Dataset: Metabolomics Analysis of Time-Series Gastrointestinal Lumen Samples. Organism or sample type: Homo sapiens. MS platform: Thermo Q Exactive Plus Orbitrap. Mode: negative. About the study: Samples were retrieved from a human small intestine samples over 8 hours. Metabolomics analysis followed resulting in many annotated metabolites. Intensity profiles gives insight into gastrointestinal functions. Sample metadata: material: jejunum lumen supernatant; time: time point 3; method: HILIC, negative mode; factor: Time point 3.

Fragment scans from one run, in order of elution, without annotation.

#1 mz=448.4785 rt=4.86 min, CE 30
Small (below 15%):
386.304
Large (above 15% of base peak):
74.023

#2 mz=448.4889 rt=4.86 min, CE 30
Small (below 15%):
386.304
Large (above 15% of base peak):
74.023

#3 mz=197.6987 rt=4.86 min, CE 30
Large (above 15% of base peak):
53.076,54.973,98.053,145.893

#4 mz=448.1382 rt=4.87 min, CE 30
Small (below 15%):
386.305
Large (above 15% of base peak):
74.023

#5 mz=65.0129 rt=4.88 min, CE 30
Small (below 15%):
64.005
Large (above 15% of base peak):
65.013

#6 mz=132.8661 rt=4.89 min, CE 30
Small (below 15%):
61.602,64.116,130.105
Large (above 15% of base peak):
132.866

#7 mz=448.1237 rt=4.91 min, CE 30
Small (below 15%):
404.316
Large (above 15% of base peak):
74.023

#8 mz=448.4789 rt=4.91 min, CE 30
Small (below 15%):
404.316
Large (above 15% of base peak):
74.023

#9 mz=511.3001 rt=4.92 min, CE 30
Small (below 15%):
448.305
Large (above 15% of base peak):
61.987

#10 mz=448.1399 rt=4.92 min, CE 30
Small (below 15%):
404.316
Large (above 15% of base peak):
74.023

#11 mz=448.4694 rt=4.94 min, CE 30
Small (below 15%):
404.315
Large (above 15% of base peak):
74.023

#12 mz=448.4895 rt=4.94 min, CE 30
Small (below 15%):
404.316
Large (above 15% of base peak):
74.023
